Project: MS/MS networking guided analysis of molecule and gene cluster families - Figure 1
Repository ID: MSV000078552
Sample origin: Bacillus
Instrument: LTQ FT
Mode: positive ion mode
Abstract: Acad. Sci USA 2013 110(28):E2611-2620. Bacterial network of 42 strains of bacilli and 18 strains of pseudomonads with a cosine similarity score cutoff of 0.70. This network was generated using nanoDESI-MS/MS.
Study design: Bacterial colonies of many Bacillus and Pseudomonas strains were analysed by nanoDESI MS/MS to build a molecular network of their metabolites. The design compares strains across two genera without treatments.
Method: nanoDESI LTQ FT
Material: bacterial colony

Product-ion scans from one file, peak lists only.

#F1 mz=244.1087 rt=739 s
large, over 50%: [226.1318]
medium, 15 to 50%: [112.1508	185.1956	203.0814	225.1503	227.2229]
small, up to 15%: [122.0882	129.1204	153.1087	184.1615	186.2298	197.1624	209.2576	214.2196]

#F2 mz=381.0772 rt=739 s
large, over 50%: [362.2235	363.2038]
medium, 15 to 50%: [297.0746	345.3395	364.2098	371.0783	372.0605]
small, up to 15%: [266.2398	290.1364	291.1311	334.2091	337.2923	344.3062	350.4291]

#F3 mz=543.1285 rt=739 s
large, over 50%: [524.2753	525.2228]
medium, 15 to 50%: [362.3341	363.1924	381.2300	429.3768	452.3264	498.3626	499.4323	526.3378	533.0637	534.1290]
small, up to 15%: [483.0239	534.8732]

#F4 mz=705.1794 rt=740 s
large, over 50%: [685.3539	686.4365	687.4125]
medium, 15 to 50%: [543.2638	549.6824	585.2081	621.1051	621.9637	645.2722	659.4271	660.3990	661.4987	688.4778	695.0101]

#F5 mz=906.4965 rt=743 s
large, over 50%: [609.3015	888.4802	889.4486]
medium, 15 to 50%: [481.3995	592.3195	610.4034	860.6178	861.5935	887.4038	890.5647]
small, up to 15%: [412.4015	464.3223	632.4594	777.4866]

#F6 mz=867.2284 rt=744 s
large, over 50%: [705.1702	807.0795	848.2599	849.3624]
medium, 15 to 50%: [543.2129	687.1569	706.1742	747.2018	750.5133	808.2838	822.6121	830.4021	847.4618	850.3671]

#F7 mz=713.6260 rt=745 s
large, over 50%: [527.1438	622.2885	655.4244	694.3217	695.3667	696.3039]
medium, 15 to 50%: [370.2145	543.2369	621.6543	623.0918	656.5857	668.2296	669.4213	670.3652]

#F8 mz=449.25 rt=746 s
large, over 50%: [223.0578	381.1042	402.9496	430.2657	431.3082]
medium, 15 to 50%: [244.1123	288.2568	330.2451	332.2626	359.3238	414.3141	432.3147	439.1634	440.0440]

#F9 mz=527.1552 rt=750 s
large, over 50%: [347.1751	365.1284	467.2369]
medium, 15 to 50%: [509.2070]
small, up to 15%: [185.1396	203.1005	305.2247	348.2663	366.2659	407.2036	468.2236	508.4203	510.1420	516.9130]

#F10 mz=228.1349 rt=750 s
large, over 50%: [210.1178	211.2108]
medium, 15 to 50%: [169.2176	209.0888]
small, up to 15%: [69.9926	109.1043	110.1115	114.0194	116.0003	122.1005	166.1470	183.1664	184.2302	212.2218]

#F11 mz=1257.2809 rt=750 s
large, over 50%: [527.5063	751.2702	835.1843	851.2609	852.2253	1175.1764]
medium, 15 to 50%: [590.6229	931.4318	1093.7158	1174.3928	1219.1165	1230.9047	1238.6770	1239.5334]

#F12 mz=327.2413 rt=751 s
large, over 50%: [122.1133]
medium, 15 to 50%: [105.0886	206.2474]
small, up to 15%: [166.1407	211.1809	216.9318	230.2145	237.2578	267.1851	280.2383	282.2463	308.1935	309.2231	310.2376]

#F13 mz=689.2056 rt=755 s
large, over 50%: [509.1990	527.2668	629.2661]
medium, 15 to 50%: [347.1906	365.1621	528.2800	671.3569]
small, up to 15%: [348.2692	467.3369	510.2346	569.2205	630.3063	670.6211	672.4551]

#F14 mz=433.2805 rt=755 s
large, over 50%: [228.2047	415.2306]
medium, 15 to 50%: [353.1985	359.2436	365.1041	387.0066	414.2309	416.2065	417.2289	423.1734]
small, up to 15%: [207.1485	263.1936	315.2674	424.0851]

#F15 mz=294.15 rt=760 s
large, over 50%: [276.1750]
medium, 15 to 50%: [206.2619]
small, up to 15%: [122.1471	203.1050	204.2342	247.2234	248.1540	249.0700	265.0893	275.1590	277.2665	284.1521	284.9336	287.1446]

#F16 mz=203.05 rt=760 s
large, over 50%: [185.0940]
medium, 15 to 50%: [132.1770	143.1570	156.1154	157.1377	158.0798	161.0894	183.2138	184.0944]
small, up to 15%: [116.0998	118.0194	130.1746	175.1282	192.0535]

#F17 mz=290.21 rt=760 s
large, over 50%: [271.1825	272.1206]
medium, 15 to 50%: [105.1135	175.1830	176.1612	199.1402	229.1083	230.1066	243.2010	244.1986	245.2062	254.2638]
small, up to 15%: [201.2215	253.1375]

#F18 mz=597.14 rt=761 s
large, over 50%: [578.2836	579.2897]
medium, 15 to 50%: [344.2865	425.1308	426.1574	434.3822	506.2458	507.3068	515.3838	528.2656	549.9868	580.3541	587.3962	588.4341]

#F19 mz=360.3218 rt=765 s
large, over 50%: [325.2269	341.2798	342.2366]
medium, 15 to 50%: [179.0416	213.2026	227.2161	228.1740	229.1852	269.2791	288.1736	343.2929	350.6754]
small, up to 15%: [270.0676	271.2132]

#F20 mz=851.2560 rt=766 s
large, over 50%: [509.2598	527.2513	671.2871	689.2588	791.3224]
medium, 15 to 50%: [347.2698	672.2418	690.3073	792.3063]
small, up to 15%: [510.2483	528.3688	731.2616	832.6365	833.4296]

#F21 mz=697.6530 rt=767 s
large, over 50%: [527.2999	641.3350	678.2672	679.3029	680.2548]
medium, 15 to 50%: [354.1552	360.3849	528.2052	543.2383	621.4554	639.4413	653.3530	655.4133]
small, up to 15%: [636.3170]

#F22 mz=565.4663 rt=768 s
large, over 50%: [546.3723	547.3250	548.3090	555.5466]
medium, 15 to 50%: [228.1569	360.2443	474.2481	475.3639	520.3356	521.3479	530.3740	536.3970	549.4304	556.6340]

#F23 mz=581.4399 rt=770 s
large, over 50%: [562.3301	563.3036]
medium, 15 to 50%: [418.2848	419.2480	499.5100	536.2153	537.4247	545.3456	564.2328	565.3448	571.6267	572.6537]
small, up to 15%: [544.3649	558.5212]

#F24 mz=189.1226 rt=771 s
large, over 50%: [112.0840	129.0704	172.1565]
medium, 15 to 50%: [154.0090]
small, up to 15%: [113.0809	130.1278	142.1293	143.1356	146.1057	147.1810	173.1456	180.2057]

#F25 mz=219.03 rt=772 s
large, over 50%: [175.1192	200.1592	201.1737]
medium, 15 to 50%: [129.0051	148.0909	151.1183	173.1033]
small, up to 15%: [130.0836	155.0741	174.0403	182.2010	183.2028	202.1818	206.2541]

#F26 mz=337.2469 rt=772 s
large, over 50%: [318.1529	319.1855]
medium, 15 to 50%: [257.3056	276.2028	277.1978	301.3698	320.2574	321.3203	327.6652]
small, up to 15%: [217.0542	246.0602	247.0694	292.2505	293.2804]

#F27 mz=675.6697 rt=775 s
large, over 50%: [656.4233	657.3522	658.3727]
medium, 15 to 50%: [467.1801	513.3177	519.1609	533.6268	586.0352	621.5569	630.7482	631.5181	665.4495]
small, up to 15%: [561.4279	639.3342]

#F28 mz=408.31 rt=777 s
large, over 50%: [250.3079	389.2490	390.2063]
medium, 15 to 50%: [221.2289	249.1456	266.2025	318.1659	324.3179	362.3642	363.2232	371.2616	372.2550	391.2245	399.2899]

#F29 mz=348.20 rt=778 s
large, over 50%: [330.2352]
medium, 15 to 50%: [329.1539]
small, up to 15%: [129.1245	185.1879	227.1867	232.1981	257.1377	259.2535	288.1965	303.2847	304.1475	311.2772	331.2267	338.3732]

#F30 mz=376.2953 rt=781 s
large, over 50%: [359.2154	360.2262]
medium, 15 to 50%: [213.1758	216.1680	246.1034	288.2779	318.2252	333.3242	341.2302	361.1951	368.4016]
small, up to 15%: [249.2923	262.2426	334.3160]

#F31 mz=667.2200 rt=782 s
large, over 50%: [527.2343	648.2750	649.3392]
medium, 15 to 50%: [504.3513	622.3604	623.5761	631.1907	636.0890	650.2834	657.1345]
small, up to 15%: [429.2370	553.5138	621.2944	630.2241]

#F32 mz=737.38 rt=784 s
large, over 50%: [718.2354	719.4518]
medium, 15 to 50%: [607.3718	609.8635	616.3296	662.0770	692.6786	693.3812	694.1504	700.6440	720.4960]
small, up to 15%: [590.5173	681.4130	727.2858]

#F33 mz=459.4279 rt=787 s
large, over 50%: [441.2816	449.9015]
medium, 15 to 50%: [436.2106	440.2743	442.3010	450.8496]
small, up to 15%: [245.2141	246.2685	343.2669	345.2869	399.2885	414.3142	423.4120	437.0921]

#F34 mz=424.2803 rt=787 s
large, over 50%: [237.0573	405.2812]
medium, 15 to 50%: [265.0036	266.1934	310.2609	334.2525	365.2203	406.2047	407.1940	415.4781]
small, up to 15%: [277.0990	282.2656	339.3253	378.2733]

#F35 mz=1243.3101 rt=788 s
large, over 50%: [835.3122]
medium, 15 to 50%: [836.2466]
small, up to 15%: [429.1812	430.2350	691.2027	692.2099	763.2292	764.2807	837.2416	838.3488	1097.3353	1098.3442	1169.2755	1170.3538]

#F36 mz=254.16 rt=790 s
large, over 50%: [194.1134	195.1291]
medium, 15 to 50%: [236.1349	237.2560]
small, up to 15%: [166.2025	193.0998	207.1210	208.1980	209.1577	211.2650	212.1682	220.2145	225.2204	235.1116]

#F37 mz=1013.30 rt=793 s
large, over 50%: [689.3020	833.2771	851.3347	953.3453]
medium, 15 to 50%: [509.2592	527.3048	671.2626	852.3356	954.3998]
small, up to 15%: [347.2710	690.3224	834.3282	893.2810	995.4130]

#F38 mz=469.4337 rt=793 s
large, over 50%: [450.2945	451.2978]
medium, 15 to 50%: [308.2564	340.2283	379.2198	424.2284	425.2945	452.2331	453.2954	459.1871	460.0731	460.9839]
small, up to 15%: [229.1928	338.2943]

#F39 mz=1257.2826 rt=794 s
large, over 50%: [835.2711]
medium, 15 to 50%: [691.3271	836.3229	851.3328	853.4296	894.0400	925.6030	997.4969	1097.3011	1199.2385	1223.6705	1239.5325	1241.7129	1250.6984]

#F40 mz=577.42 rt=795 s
large, over 50%: [558.2777	559.2566]
medium, 15 to 50%: [396.2659	540.3138	560.2227	567.8245	568.6605]
small, up to 15%: [415.1600	447.2610	463.4475	532.2855	533.2888	541.3037	567.1586]

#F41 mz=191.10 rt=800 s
large, over 50%: [130.0635	173.2006]
medium, 15 to 50%: [112.1067	113.1191	122.1362	128.9880	144.1070	155.1702	172.1111]
small, up to 15%: [123.0528	145.1527	146.1032	150.0877	154.0352]

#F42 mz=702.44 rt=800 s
large, over 50%: [683.3376	684.3010	685.2913]
medium, 15 to 50%: [527.2634	540.3483	580.0387	644.3800	657.4438	658.3381	659.3540	665.3535	686.4020	692.5881]
small, up to 15%: [571.3976]

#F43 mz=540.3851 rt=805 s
large, over 50%: [521.2224	522.3080	523.3433]
medium, 15 to 50%: [406.0343	408.3084	426.2791	450.2872	479.1968	495.2999	496.4218	524.3026	529.8445	530.5697	531.6398]

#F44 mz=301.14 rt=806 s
large, over 50%: [283.1870]
medium, 15 to 50%: [282.2027	284.2058]
small, up to 15%: [132.0807	171.1346	186.2328	211.0539	227.1774	238.1962	240.2201	245.1526	255.1984	256.2217	273.2018]

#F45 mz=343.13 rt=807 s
large, over 50%: [325.1997]
medium, 15 to 50%: [269.0967	324.2272	326.2609]
small, up to 15%: [163.1092	214.2451	228.2089	240.2267	241.1617	253.2315	270.2185	295.1674	297.2609	334.3784]

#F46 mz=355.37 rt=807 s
large, over 50%: [336.2769	337.2983]
medium, 15 to 50%: [192.1547	264.1008	265.2201	283.1530	310.2222	338.3623	345.7729]
small, up to 15%: [225.1481	267.1825	292.3331	295.3045	346.7644]

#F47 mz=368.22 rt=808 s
large, over 50%: [349.2332]
medium, 15 to 50%: [205.2212	307.1744	350.2308	358.3678]
small, up to 15%: [203.1337	277.1262	278.0307	306.2742	308.2227	322.2202	323.1804	331.1559	351.2664]

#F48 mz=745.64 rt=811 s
large, over 50%: [726.3737	727.2825	728.3337]
medium, 15 to 50%: [421.3695	509.3158	582.2929	583.4680	614.4540	655.0735	672.3717	687.1582	700.5675	701.4034	702.3430]

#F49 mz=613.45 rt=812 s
large, over 50%: [594.3688	595.3176	596.3286]
medium, 15 to 50%: [357.2071	481.1669	484.2451	524.3077	555.2284	568.2868	569.3969	576.2946	577.2705	603.6244	604.5350]

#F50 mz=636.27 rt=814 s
large, over 50%: [617.2428	618.3107]
medium, 15 to 50%: [325.0693	473.3089	494.4785	495.4822	506.2254	522.4105	545.1000	592.2737	600.4049	619.2681	626.2668	627.3474]

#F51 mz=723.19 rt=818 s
large, over 50%: [704.3195	705.2455]
medium, 15 to 50%: [470.5007	560.3622	561.4501	576.5226	591.2120	593.1994	607.2635	641.0145	661.4875	678.3690	679.2300	706.2816]

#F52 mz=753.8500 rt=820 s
large, over 50%: [429.2058	593.2834	735.3250]
medium, 15 to 50%: [481.1887	509.2527	658.3586	663.1385	679.6794	693.3203	709.4064	711.0930	732.5317	734.5100	736.4578]

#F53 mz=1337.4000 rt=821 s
large, over 50%: [1013.3563	1157.3434	1175.3031	1277.3511	1278.3883]
medium, 15 to 50%: [671.3223	689.2876	833.3253	851.3544	995.3104	1014.4147	1158.5150	1176.3583	1217.3715]

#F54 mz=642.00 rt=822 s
large, over 50%: [623.3082	624.2871]
medium, 15 to 50%: [468.2234	527.2089	528.4838	597.3927	598.3074	622.6620	625.3508	631.9218	632.7107]
small, up to 15%: [453.2174	467.1419	596.5489]

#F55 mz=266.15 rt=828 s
large, over 50%: [248.1708]
medium, 15 to 50%: [122.0369	144.1710	166.2139	175.1161	221.1640	230.1889	247.2872	249.1679]
small, up to 15%: [151.9420	206.1611	208.1927	219.0457	236.2570]

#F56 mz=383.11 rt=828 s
large, over 50%: [203.2352	293.0235	364.2353	365.2229]
medium, 15 to 50%: [270.1985	337.2676	338.3581	346.1802	366.2813	373.1845	374.0297]
small, up to 15%: [156.1962	237.1171	339.2591]

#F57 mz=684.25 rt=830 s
large, over 50%: [527.1672	543.3005	627.2784	640.8781	641.6362	665.4562	666.4094	667.3286]
medium, 15 to 50%: [341.1952	528.3197	638.4984	639.4982	648.2538	674.1722]

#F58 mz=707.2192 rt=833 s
large, over 50%: [365.2094	687.3180	688.3569	689.3473]
medium, 15 to 50%: [543.3237	544.2802	545.3357	646.2637	670.2147	696.6954	697.6659]
small, up to 15%: [590.2453	662.3654	671.6045]

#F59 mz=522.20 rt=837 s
large, over 50%: [503.2209	504.2592]
medium, 15 to 50%: [179.1312	359.1795	360.1638	408.2646	477.4406	478.3159	485.3408	486.4330	505.2287	512.1080	512.8567	513.6558]

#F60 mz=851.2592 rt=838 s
large, over 50%: [528.2204	672.2256	690.3378	792.3126]
medium, 15 to 50%: [347.3085	509.2217	510.2628	527.1722	671.2251	673.2728	689.3113	691.3879	793.3046	834.3967]

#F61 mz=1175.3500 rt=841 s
large, over 50%: [851.3019	1013.3544	1115.3711]
medium, 15 to 50%: [509.2651	671.2767	689.2838	833.3020	852.2999	995.3656	996.3391	1014.4084	1116.3341]
small, up to 15%: [527.3832	1055.3011]

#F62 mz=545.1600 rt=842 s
large, over 50%: [526.3409	527.3371	535.1000]
medium, 15 to 50%: [484.3793	500.3683	501.4119	528.3027	536.1743]
small, up to 15%: [383.2206	414.2224	415.2486	429.2240	431.2083	508.3524]

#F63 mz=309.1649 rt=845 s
large, over 50%: [291.2152]
medium, 15 to 50%: [225.2328	264.2044	273.1647	290.3536]
small, up to 15%: [195.1921	196.2459	219.1820	265.1331	272.2188	292.1454	299.2831	300.0173	300.8126]

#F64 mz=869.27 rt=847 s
large, over 50%: [706.3615	808.2655	809.2736	849.6252	850.3951]
medium, 15 to 50%: [527.3256	688.3914	705.6464	708.4047	807.6044	824.6700	851.4020	852.4052	858.9354]

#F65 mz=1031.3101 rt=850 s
large, over 50%: [970.2477]
medium, 15 to 50%: [850.3055	868.2521	869.2819	971.3168	1012.3854]
small, up to 15%: [705.2373	706.2518	707.2720	827.6450	849.4375	851.3164	867.3005	1013.4218]

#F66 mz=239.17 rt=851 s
large, over 50%: [220.2411	221.1659]
medium, 15 to 50%: [126.0862	192.1635	193.0926	195.2351	210.0445	222.1530	229.1275	229.7676]
small, up to 15%: [166.1671	167.1828	208.0893	223.1570]

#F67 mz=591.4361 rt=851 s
large, over 50%: [572.2792	573.2924	574.2592]
medium, 15 to 50%: [428.3521	546.3658	547.3529	554.3912	581.5089	582.4166]
small, up to 15%: [249.2208	411.2642	444.4022	501.2308	555.3143]

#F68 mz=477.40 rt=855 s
large, over 50%: [365.2303	458.2682	459.2086]
medium, 15 to 50%: [305.1386	387.1469	433.3153	460.2051	468.4233]
small, up to 15%: [207.1658	278.2303	314.3646	362.2339	432.2744	441.2733]

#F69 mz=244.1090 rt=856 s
large, over 50%: [86.1058	227.0575	228.1476	229.1612]
medium, 15 to 50%: [129.0994	199.0590	200.0628	237.0190]
small, up to 15%: [132.1387	148.1781	171.0492	201.1540	210.1626	236.1874]

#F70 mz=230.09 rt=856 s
large, over 50%: [116.0575]
medium, 15 to 50%: [184.1351	211.2088	212.2203]
small, up to 15%: [86.1120	114.1090	159.1884	166.1573	169.1767	183.1585	185.1021	186.1495	213.1665	220.0558]

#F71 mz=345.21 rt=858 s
large, over 50%: [326.1635	327.1972]
medium, 15 to 50%: [213.2424	214.1884	228.1761	255.1138	264.2511	270.1783	328.1698]
small, up to 15%: [233.1003	269.3134	271.1817	285.1474	301.3566]

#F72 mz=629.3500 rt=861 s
large, over 50%: [426.2413]
medium, 15 to 50%: [354.2855	426.8503	610.2585	611.3062	612.3192	619.1450	620.1255]
small, up to 15%: [223.1358	304.3312	507.3668	569.1746	584.2910	621.0162]

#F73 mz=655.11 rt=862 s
large, over 50%: [527.2826	636.3687	637.3563]
medium, 15 to 50%: [329.1473	347.1592	476.3150	509.2271	510.2537	543.1933	638.3320]
small, up to 15%: [492.1895	594.2885	596.4902	611.3127]

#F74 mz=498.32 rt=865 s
large, over 50%: [228.2075	479.2449	480.2721	481.2721]
medium, 15 to 50%: [318.1426	383.3026	385.3193	407.3402	437.1935	454.2336	482.3671	488.0474	489.0164	489.9390]

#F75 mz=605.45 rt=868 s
large, over 50%: [586.2847	587.3088]
medium, 15 to 50%: [434.3586	514.3409	515.3975	561.3472	568.2643	588.3105	595.5691	596.6450]
small, up to 15%: [442.2672	473.2778	560.2880	569.3225]

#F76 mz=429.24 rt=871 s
large, over 50%: [410.2050	411.1920]
medium, 15 to 50%: [203.2141	249.1191	266.2205	296.1438	338.4129	339.2791	385.2194	393.2603	412.2699	420.3102]
small, up to 15%: [384.2522	392.3528]

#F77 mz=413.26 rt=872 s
large, over 50%: [301.2373	394.2325	395.1877]
medium, 15 to 50%: [299.3311	322.1775	323.2034	352.2644	353.3257	368.2083	396.1856	403.4464]
small, up to 15%: [266.1602	377.2654	397.3264]

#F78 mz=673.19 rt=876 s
large, over 50%: [628.4305	629.3788	654.3999	655.3518]
medium, 15 to 50%: [509.3637	510.2679	615.4204	656.3918	663.0823]
small, up to 15%: [511.2349	630.3793	636.3187	637.3123	653.6721]

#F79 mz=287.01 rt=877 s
large, over 50%: [227.1696	240.8986	268.1601	269.1797]
medium, 15 to 50%: [116.1507	118.1434	185.1794	252.1577	270.2829	277.0883	277.7740]
small, up to 15%: [154.1752	208.2180	226.2480]

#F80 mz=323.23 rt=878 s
large, over 50%: [304.1873	305.2296	306.2098	314.0059]
medium, 15 to 50%: [195.1882	231.9767	233.0754	262.1790	263.1796	264.2380	278.2490	279.1446	313.1198]
small, up to 15%: [175.1945]

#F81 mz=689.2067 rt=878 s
large, over 50%: [510.2762	528.1926	630.3246]
medium, 15 to 50%: [347.1583	348.2678	365.3341	366.3033	509.3510	511.2378	527.1838	529.2844	631.3175	672.3557	673.3079]

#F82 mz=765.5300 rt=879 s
large, over 50%: [746.3895	747.3562]
medium, 15 to 50%: [602.3586	635.4293	690.2700	720.3990	728.4716	736.4763	748.3751	755.6400]
small, up to 15%: [633.4119	689.3198	705.1983	719.6996]

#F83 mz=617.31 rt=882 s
large, over 50%: [557.2297	598.3246	599.2916]
medium, 15 to 50%: [558.2281	572.4087	600.3098]
small, up to 15%: [454.1668	455.2458	559.3203	573.4082	580.1486	597.6858	607.0620	608.1831]

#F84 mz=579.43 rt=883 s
large, over 50%: [560.3347	561.3428]
medium, 15 to 50%: [416.3174	417.2810	465.2755	534.3567	535.2623	543.1938	562.3995	569.5461	570.6112]
small, up to 15%: [237.1611	536.3619	542.2637]

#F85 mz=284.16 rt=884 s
large, over 50%: [265.1883]
medium, 15 to 50%: [266.1827]
small, up to 15%: [166.0496	212.2510	225.2269	237.1840	238.1650	239.1842	248.2022	257.2865	267.2358	268.1382	274.1566	274.9345]

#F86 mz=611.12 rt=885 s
large, over 50%: [592.2263	593.3221]
medium, 15 to 50%: [283.2708	355.1264	449.1512	526.8132	527.4347	543.1671	565.1104	566.3677	567.3319	594.3491	601.0268	602.1084]

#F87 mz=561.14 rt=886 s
large, over 50%: [542.3391	543.3027]
medium, 15 to 50%: [446.2819	525.3436	544.4037	551.0698	552.0880]
small, up to 15%: [398.1841	429.4347	432.0048	448.1506	471.2820	516.3303	524.2145]

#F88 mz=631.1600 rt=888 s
large, over 50%: [426.8801	612.2792	613.3805]
medium, 15 to 50%: [304.2888	354.4008	426.1465	428.0488	468.1989	484.1750	499.3315	586.3138	587.2484	614.2898	621.0685]

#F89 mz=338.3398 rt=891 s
large, over 50%: [303.3055	321.3372]
small, up to 15%: [109.1195	149.1552	163.2057	184.1668	191.2106	205.2171	226.2310	254.2870	268.3257	282.2604	320.2349	322.3275]

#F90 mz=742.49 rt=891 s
large, over 50%: [723.3661	724.4094]
medium, 15 to 50%: [497.3927	612.2919	626.5042	628.4215	725.4327]
small, up to 15%: [596.0487	609.8749	613.1868	621.1218	627.4106	680.3671	698.0689]

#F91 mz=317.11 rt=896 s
large, over 50%: [298.2282	299.1598]
medium, 15 to 50%: [203.2046	217.2083	272.1898	280.1909	282.3501	300.2159	308.3552]
small, up to 15%: [202.1824	226.0612	227.1027	254.1875	271.2768]
